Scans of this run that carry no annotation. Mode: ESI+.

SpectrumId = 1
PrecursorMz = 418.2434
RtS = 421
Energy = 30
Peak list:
{330.8466, 66};{296.8761, 69};{244.0640, 69};{130.9259, 69};{92.9338, 73};{88.1120, 100}
$$$$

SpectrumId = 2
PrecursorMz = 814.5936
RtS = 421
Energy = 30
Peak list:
{185.0762, 3};{184.0731, 100};{124.9996, 3};{86.0961, 6}
$$$$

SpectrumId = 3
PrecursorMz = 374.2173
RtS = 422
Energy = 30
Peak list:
{322.4092, 65};{204.7896, 58};{179.9583, 67};{151.2719, 66};{88.1119, 100};{73.3494, 64};{66.1365, 70};{58.8210, 70};{58.6590, 60};{58.2730, 60}
$$$$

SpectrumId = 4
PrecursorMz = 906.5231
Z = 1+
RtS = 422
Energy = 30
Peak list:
{843.5411, 9};{824.5200, 32};{765.4472, 41};{641.4529, 100};{216.1264, 10};{184.0729, 29};{154.8882, 10};{151.9819, 11};{146.9817, 38}
$$$$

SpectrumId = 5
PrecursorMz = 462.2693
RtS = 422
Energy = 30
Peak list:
{293.0033, 45};{185.1436, 47};{109.0782, 41};{102.1272, 62};{88.1122, 100}
$$$$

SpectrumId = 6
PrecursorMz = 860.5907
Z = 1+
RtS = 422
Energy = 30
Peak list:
{802.5330, 4};{184.0732, 100}
$$$$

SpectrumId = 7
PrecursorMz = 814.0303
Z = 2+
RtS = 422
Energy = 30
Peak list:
{765.4462, 3};{641.4518, 9};{524.3147, 4};{185.0769, 4};{184.0732, 100}
$$$$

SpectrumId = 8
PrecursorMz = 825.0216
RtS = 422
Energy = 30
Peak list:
{766.4507, 10};{765.4460, 20};{642.4569, 46};{641.4537, 100};{620.4791, 3};{619.4729, 7};{487.2209, 3};{335.2586, 3};{184.0732, 17};{146.9817, 68};
{93.0696, 3}
$$$$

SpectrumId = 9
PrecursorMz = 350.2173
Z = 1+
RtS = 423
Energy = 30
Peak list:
{224.8395, 97};{149.8129, 100};{104.1342, 98}
$$$$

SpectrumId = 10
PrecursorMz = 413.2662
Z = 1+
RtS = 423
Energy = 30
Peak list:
{413.2679, 100};{301.1410, 71};{226.3591, 44};{198.0006, 43};{79.8117, 43};{66.3557, 41};{61.3807, 43};{56.5837, 41}
$$$$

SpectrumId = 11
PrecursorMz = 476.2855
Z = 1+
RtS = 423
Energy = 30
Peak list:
{406.2828, 98};{129.5341, 98};{93.7321, 100};{86.4470, 91};{57.7990, 93};{50.7363, 98}
$$$$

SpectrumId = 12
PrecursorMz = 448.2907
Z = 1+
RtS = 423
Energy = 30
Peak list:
{373.7821, 38};{355.6951, 44};{99.0441, 52};{88.1118, 100}
$$$$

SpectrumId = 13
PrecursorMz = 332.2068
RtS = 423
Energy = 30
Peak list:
{169.0858, 100};{148.8433, 59};{115.0866, 58};{88.1122, 74}
$$$$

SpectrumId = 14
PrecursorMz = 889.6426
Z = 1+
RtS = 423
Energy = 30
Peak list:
{269.4817, 53};{184.0735, 100}
$$$$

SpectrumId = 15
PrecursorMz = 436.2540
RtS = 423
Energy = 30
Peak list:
{427.2661, 46};{149.0231, 100};{99.0442, 62}
$$$$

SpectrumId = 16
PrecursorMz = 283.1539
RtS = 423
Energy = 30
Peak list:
{259.4977, 98};{245.3689, 91};{149.9901, 100};{85.2939, 81};{76.1389, 90}
$$$$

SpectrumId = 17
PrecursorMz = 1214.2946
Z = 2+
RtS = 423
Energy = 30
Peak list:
{942.0789, 5};{826.5271, 6};{825.5208, 13};{824.5176, 21};{802.5364, 8};{766.4520, 6};{765.4478, 16};{642.4557, 13};{641.4543, 31};{524.3155, 19};
{500.3154, 5};{335.2547, 4};{185.0769, 8};{184.0732, 100}
$$$$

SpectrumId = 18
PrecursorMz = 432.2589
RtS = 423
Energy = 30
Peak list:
{426.5261, 32};{110.0463, 34};{88.1120, 100};{68.2403, 41};{57.0201, 29};{52.7512, 31}
$$$$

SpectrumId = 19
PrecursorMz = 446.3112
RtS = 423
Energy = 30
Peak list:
{429.2853, 67};{277.8883, 67};{213.9653, 65};{88.1120, 100};{78.0759, 72}
$$$$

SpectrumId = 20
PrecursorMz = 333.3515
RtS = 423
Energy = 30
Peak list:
{115.0749, 73};{97.0645, 73};{95.0865, 100};{56.9479, 60}
$$$$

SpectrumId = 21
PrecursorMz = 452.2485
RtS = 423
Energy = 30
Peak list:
{365.9407, 100};{245.8868, 84};{208.1017, 89};{157.0401, 79};{133.0850, 95}
$$$$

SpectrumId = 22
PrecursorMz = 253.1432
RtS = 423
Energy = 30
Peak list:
{126.2083, 81};{112.5198, 88};{64.8484, 77};{63.5118, 100}
$$$$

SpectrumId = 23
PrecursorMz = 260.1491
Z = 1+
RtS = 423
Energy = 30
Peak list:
{205.8108, 93};{138.7076, 100};{100.7563, 84};{67.1820, 84}
$$$$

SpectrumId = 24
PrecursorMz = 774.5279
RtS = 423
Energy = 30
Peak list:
{633.4945, 12};{591.4393, 29};{569.4548, 11};{352.1941, 8};{345.1969, 7};{184.0733, 100};{164.8260, 8};{162.8542, 7};{146.9815, 23};{146.1596, 8};
{121.1032, 7};{86.0957, 9}
$$$$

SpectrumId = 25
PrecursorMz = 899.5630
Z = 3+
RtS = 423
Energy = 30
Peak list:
{1755.5961, 27};{1200.7688, 31};{1116.8174, 22};{899.5702, 95};{840.4880, 21};{705.0770, 25};{642.3836, 22};{610.5998, 24};{540.4612, 24};{516.1381, 25};
{481.6089, 24};{305.6938, 20};{216.1230, 100}
$$$$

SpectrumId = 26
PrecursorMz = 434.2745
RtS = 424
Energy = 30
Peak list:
{280.9166, 100};{97.0645, 94};{96.0611, 91};{83.1061, 98}
$$$$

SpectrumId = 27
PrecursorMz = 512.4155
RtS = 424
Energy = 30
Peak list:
{219.2234, 49};{138.7476, 50};{133.0858, 100};{89.0595, 81}
$$$$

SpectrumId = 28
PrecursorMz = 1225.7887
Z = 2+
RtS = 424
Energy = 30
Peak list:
{825.5215, 20};{824.5210, 56};{766.4534, 21};{765.4504, 36};{643.4619, 5};{642.4572, 32};{641.4531, 100};{641.3172, 7};{469.9084, 5};{232.3971, 4};
{198.0900, 5};{195.4050, 3};{185.1903, 4};{184.0728, 8}
$$$$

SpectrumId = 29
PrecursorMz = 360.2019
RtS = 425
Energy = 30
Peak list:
{272.2613, 100};{176.4541, 91};{167.8250, 79};{108.8950, 88};{78.6820, 90};{58.6518, 91}
$$$$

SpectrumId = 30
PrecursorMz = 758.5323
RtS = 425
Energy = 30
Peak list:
{617.5152, 100};{293.2068, 14};{279.2329, 34};{184.0732, 39};{134.0784, 14};{123.1171, 22};{121.1017, 16};{112.9365, 15};{109.1013, 19}
$$$$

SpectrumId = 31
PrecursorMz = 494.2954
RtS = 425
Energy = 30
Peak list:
{207.1882, 87};{128.2685, 100};{123.3826, 96};{113.6810, 95};{99.6335, 89}
$$$$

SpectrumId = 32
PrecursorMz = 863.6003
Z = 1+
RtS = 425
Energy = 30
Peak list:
{344.8900, 16};{303.7083, 16};{184.0726, 100};{98.0211, 15}
$$$$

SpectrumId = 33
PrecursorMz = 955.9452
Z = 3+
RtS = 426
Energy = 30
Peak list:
{1265.7474, 8};{955.9490, 100};{855.8833, 8};{855.2101, 8};{768.4699, 8};{618.4039, 9};{567.3664, 9};{533.3329, 8};{517.3594, 9};{485.2846, 8};
{426.2710, 8};{285.1822, 19};{216.1238, 36};{202.1084, 19}
$$$$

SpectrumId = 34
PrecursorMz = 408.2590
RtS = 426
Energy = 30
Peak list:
{221.4108, 81};{158.1449, 90};{128.5174, 100};{76.8037, 89}
$$$$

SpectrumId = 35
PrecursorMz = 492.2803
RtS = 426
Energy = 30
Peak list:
{475.0847, 92};{102.1277, 98};{95.5397, 100};{79.3442, 91};{67.5558, 86};{63.3729, 92};{58.8938, 98}
$$$$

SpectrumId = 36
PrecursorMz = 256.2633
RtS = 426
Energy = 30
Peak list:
{256.2636, 100};{135.9702, 17};{59.0023, 18};{57.8408, 15}
$$$$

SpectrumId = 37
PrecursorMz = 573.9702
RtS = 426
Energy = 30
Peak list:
{299.8365, 50};{285.1833, 50};{284.6841, 76};{202.1084, 81};{142.1790, 41};{130.0043, 38};{123.1170, 100};{84.0808, 55}
$$$$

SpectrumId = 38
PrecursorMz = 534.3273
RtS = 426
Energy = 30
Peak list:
{198.1353, 81};{182.4475, 94};{177.4470, 100};{99.0696, 88};{64.2487, 93}
$$$$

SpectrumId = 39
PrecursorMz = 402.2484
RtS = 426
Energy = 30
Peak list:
{297.1823, 40};{184.8706, 52};{91.9986, 45};{88.1121, 100}
$$$$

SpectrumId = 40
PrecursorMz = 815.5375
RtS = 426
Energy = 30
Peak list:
{185.0775, 12};{184.0734, 100};{122.3595, 3}
$$$$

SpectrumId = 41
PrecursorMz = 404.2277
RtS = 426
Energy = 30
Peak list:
{128.6447, 46};{88.1120, 100};{79.6688, 47}
$$$$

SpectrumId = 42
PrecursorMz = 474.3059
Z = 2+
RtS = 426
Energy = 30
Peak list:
{410.9025, 89};{391.9941, 82};{188.4754, 100};{179.6621, 86};{161.5607, 80};{136.9928, 87}
$$$$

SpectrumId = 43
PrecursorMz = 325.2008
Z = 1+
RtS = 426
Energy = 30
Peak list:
{141.9046, 100};{128.9029, 84};{122.9659, 84};{95.8662, 93};{79.0254, 97}
$$$$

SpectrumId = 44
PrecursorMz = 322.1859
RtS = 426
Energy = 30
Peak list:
{319.6747, 79};{291.1752, 78};{261.7799, 79};{249.8952, 100};{249.7197, 93};{223.8208, 92};{97.9303, 83};{63.9723, 92}
$$$$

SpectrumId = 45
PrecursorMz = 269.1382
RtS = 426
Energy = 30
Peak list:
{192.4901, 75};{135.8964, 91};{123.1165, 100};{111.1168, 84};{62.6113, 77}
$$$$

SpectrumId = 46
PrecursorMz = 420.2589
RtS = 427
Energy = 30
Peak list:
{175.6636, 56};{99.0440, 100};{73.5943, 57};{56.7265, 63}
$$$$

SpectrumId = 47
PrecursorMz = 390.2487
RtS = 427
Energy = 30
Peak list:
{306.8460, 7};{167.0343, 10};{163.0049, 7};{149.0232, 100};{88.1122, 10}
$$$$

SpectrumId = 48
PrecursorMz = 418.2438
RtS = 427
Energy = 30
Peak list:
{239.1720, 51};{88.1119, 100};{64.0111, 48};{63.6573, 48};{53.4470, 47}
$$$$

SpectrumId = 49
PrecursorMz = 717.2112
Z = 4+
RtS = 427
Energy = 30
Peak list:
{1500.1094, 10};{860.0425, 11};{717.2110, 100};{663.9326, 28};{601.7308, 13};{571.6272, 10};{485.2828, 11};{476.3255, 14};{453.3826, 10};{426.2743, 12};
{375.7653, 12};{284.6842, 19};{216.1231, 28};{202.1084, 36}
$$$$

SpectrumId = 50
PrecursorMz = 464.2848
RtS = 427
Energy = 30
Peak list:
{293.5404, 100};{123.2557, 77};{102.8707, 94};{99.5138, 83};{69.3166, 75};{63.5640, 85};{53.7849, 93}
$$$$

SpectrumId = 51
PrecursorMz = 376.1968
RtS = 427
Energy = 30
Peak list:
{210.1176, 47};{207.0753, 44};{99.0439, 51};{97.0646, 58};{88.1124, 100};{65.8980, 43};{64.0796, 47}
$$$$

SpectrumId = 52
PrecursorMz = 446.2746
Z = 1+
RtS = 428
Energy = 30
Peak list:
{356.9384, 33};{344.4669, 28};{163.4329, 35};{158.6638, 29};{102.1281, 38};{88.1119, 100};{78.7431, 30};{56.6743, 31}
$$$$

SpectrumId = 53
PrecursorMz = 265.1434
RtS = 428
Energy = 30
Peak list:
{175.6346, 99};{154.1743, 100};{106.6832, 100};{61.4709, 96}
$$$$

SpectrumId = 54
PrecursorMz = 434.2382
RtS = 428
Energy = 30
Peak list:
{400.4711, 61};{291.9220, 61};{189.6551, 55};{88.1120, 100}
$$$$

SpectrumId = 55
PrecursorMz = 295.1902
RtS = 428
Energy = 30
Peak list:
{118.5040, 100}
$$$$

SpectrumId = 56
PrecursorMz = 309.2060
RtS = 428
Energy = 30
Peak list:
{188.3173, 90};{148.5707, 100};{123.0800, 94};{90.2671, 92};{71.1303, 95};{65.5489, 100};{53.9168, 98};{50.7916, 99}
$$$$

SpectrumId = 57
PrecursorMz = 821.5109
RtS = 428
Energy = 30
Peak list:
{727.4252, 5};{524.3135, 7};{184.0732, 100};{93.0122, 5};{86.0962, 7}
$$$$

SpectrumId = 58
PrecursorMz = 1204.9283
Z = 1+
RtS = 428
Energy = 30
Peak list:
{783.4521, 84};{765.4348, 79};{714.4605, 70};{497.9654, 69};{429.8724, 75};{184.0740, 100};{165.0702, 77};{144.8845, 64}
$$$$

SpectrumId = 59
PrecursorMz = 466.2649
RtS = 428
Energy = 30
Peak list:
{429.3085, 29};{387.8911, 30};{366.3372, 100};{190.1908, 31};{127.1307, 35};{75.9972, 29};{69.0189, 29}
$$$$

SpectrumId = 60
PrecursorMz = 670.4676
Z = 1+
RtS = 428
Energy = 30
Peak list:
{522.2133, 96};{300.9393, 81};{251.4639, 99};{118.2710, 77};{109.7151, 98};{87.6678, 100};{80.7252, 94}
$$$$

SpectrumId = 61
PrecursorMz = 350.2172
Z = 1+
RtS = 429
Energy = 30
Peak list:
{272.4419, 87};{205.1528, 98};{106.5956, 100}
$$$$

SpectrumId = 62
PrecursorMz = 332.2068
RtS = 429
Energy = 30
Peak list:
{324.4417, 91};{84.0006, 100};{75.5819, 92};{53.0458, 88}
$$$$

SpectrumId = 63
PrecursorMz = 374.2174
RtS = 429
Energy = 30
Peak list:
{261.8835, 40};{102.0301, 41};{88.1121, 100};{56.0420, 38}
$$$$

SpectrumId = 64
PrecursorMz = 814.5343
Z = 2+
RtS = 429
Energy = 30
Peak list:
{814.5437, 9};{755.4500, 7};{631.4576, 16};{630.4579, 8};{185.0768, 6};{184.0731, 100}
$$$$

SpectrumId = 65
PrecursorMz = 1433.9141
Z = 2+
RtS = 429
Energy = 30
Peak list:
{2569.7019, 7};{1433.9194, 100};{1335.7966, 10};{1134.7167, 8};{898.4278, 6};{581.3794, 6};{568.3639, 8};{485.2878, 8};{367.2568, 7};{298.1996, 11};
{285.1813, 22};{216.1227, 15};{202.1072, 10}
$$$$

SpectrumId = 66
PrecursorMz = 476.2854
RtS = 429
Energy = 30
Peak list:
{472.5001, 63};{88.1121, 100};{78.7432, 54};{63.7153, 54}
$$$$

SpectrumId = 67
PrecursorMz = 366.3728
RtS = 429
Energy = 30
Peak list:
{366.3748, 100};{284.2951, 50};{156.9406, 14};{154.1470, 15};{97.0646, 22};{92.9486, 15};{79.0829, 16}
$$$$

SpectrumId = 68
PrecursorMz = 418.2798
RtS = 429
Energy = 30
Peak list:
{365.6263, 77};{323.2108, 76};{109.5890, 66};{102.1290, 77};{88.1121, 100};{60.7275, 68}
$$$$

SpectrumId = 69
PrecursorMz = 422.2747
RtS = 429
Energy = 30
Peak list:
{366.3376, 100};{283.2628, 41};{223.0569, 11};{152.9714, 12};{128.1071, 28}
$$$$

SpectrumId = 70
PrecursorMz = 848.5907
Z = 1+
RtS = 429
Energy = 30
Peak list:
{819.2269, 3};{790.5326, 7};{665.4707, 7};{184.0731, 100};{146.9821, 6};{145.1462, 3}
$$$$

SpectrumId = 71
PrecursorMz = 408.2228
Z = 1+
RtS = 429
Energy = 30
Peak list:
{383.7270, 100};{303.8939, 96};{186.9055, 91};{97.0649, 99}
$$$$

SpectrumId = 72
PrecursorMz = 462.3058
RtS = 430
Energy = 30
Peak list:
{213.3744, 73};{173.8530, 74};{89.4558, 80};{88.1116, 100};{87.2034, 67};{76.4832, 77};{64.1381, 71};{62.7059, 62};{59.0601, 90}
$$$$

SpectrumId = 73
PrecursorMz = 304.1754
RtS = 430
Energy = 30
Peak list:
{210.0133, 82};{169.0857, 91};{100.8659, 84};{76.9880, 85};{56.0245, 100}
$$$$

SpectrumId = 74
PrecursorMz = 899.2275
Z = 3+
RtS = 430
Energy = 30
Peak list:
{1265.7703, 21};{1200.2549, 15};{899.2307, 69};{828.5248, 22};{828.1862, 25};{827.8567, 30};{733.7979, 16};{533.3336, 17};{485.2848, 31};{367.2611, 15};
{298.2010, 24};{285.1815, 29};{216.1228, 100};{202.1073, 44}
$$$$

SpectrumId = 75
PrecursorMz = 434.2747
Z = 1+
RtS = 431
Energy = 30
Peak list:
{343.1966, 42};{111.7515, 38};{88.1122, 100};{62.7429, 31};{57.5028, 34};{56.8390, 33}
$$$$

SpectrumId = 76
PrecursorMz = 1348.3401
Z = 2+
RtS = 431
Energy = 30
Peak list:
{2399.4778, 19};{2398.4800, 21};{2116.2927, 15};{1833.1566, 19};{1832.1332, 16};{1348.3494, 100};{1241.7856, 29};{581.3810, 24};{499.3038, 23};{367.2586, 23};
{298.2014, 62};{285.1807, 40};{216.1227, 100};{202.1077, 32}
$$$$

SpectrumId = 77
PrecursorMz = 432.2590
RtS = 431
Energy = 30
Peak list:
{417.2095, 30};{88.1119, 100};{57.9409, 29};{55.0496, 25}
$$$$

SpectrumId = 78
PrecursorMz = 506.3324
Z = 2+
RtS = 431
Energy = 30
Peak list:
{948.8832, 93};{883.2274, 100};{275.4510, 93};{254.0598, 99};{208.9342, 91};{109.3878, 82}
$$$$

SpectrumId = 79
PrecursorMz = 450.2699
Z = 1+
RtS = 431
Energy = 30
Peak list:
{209.8006, 41};{202.1070, 36};{88.1120, 100};{54.9919, 39}
$$$$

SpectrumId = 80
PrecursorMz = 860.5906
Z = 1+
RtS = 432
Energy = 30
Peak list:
{286.9792, 5};{273.4873, 6};{254.6239, 5};{184.0733, 100};{99.0756, 5}
$$$$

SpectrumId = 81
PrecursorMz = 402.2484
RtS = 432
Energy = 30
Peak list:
{88.1121, 100};{87.0207, 47};{79.2831, 37}
$$$$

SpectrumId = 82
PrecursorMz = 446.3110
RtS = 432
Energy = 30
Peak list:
{387.4136, 39};{218.4358, 40};{88.1119, 100};{56.0069, 43}
$$$$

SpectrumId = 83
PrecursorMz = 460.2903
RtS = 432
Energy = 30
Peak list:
{383.3163, 68};{159.0649, 100};{145.9426, 38};{119.0846, 57};{102.1274, 74};{88.1118, 69}
$$$$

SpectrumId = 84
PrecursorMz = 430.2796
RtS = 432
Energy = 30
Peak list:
{381.2566, 33};{231.9443, 36};{138.0791, 31};{94.1039, 37};{88.1119, 100}
$$$$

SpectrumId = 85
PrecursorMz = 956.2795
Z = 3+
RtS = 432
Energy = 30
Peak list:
{1752.1206, 22};{956.2787, 100};{515.7750, 23};{299.7650, 20};{239.5674, 20}
$$$$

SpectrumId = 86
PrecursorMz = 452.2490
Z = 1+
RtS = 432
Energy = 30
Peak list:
{440.4261, 84};{175.9821, 72};{133.0860, 100};{123.6014, 69}
$$$$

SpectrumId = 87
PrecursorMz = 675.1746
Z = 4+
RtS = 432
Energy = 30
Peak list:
{801.1616, 29};{699.4075, 27};{675.1747, 100};{621.6429, 20};{621.3956, 18};{621.1437, 33};{568.3649, 19};{567.8626, 18};{485.2870, 21};{426.2719, 24};
{285.1821, 18};{268.3808, 17};{216.1237, 45};{202.1084, 23}
$$$$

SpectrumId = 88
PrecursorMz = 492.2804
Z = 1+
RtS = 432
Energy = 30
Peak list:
{217.4841, 98};{114.6280, 100};{91.9953, 100}
$$$$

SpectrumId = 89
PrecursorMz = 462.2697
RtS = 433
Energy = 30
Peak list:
{378.4043, 65};{133.6668, 73};{88.1118, 100};{68.4075, 71}
$$$$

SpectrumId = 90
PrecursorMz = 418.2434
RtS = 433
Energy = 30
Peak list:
{361.8922, 68};{359.0315, 76};{88.1122, 100};{51.9649, 71}
$$$$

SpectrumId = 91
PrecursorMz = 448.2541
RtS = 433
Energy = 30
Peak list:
{419.7873, 36};{243.7766, 35};{229.9409, 33};{88.1120, 100}
$$$$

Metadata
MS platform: Thermo Orbitrap ID-X Tribrid
Method: positive mode lipidomics, C18
Run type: pooled QC
Sample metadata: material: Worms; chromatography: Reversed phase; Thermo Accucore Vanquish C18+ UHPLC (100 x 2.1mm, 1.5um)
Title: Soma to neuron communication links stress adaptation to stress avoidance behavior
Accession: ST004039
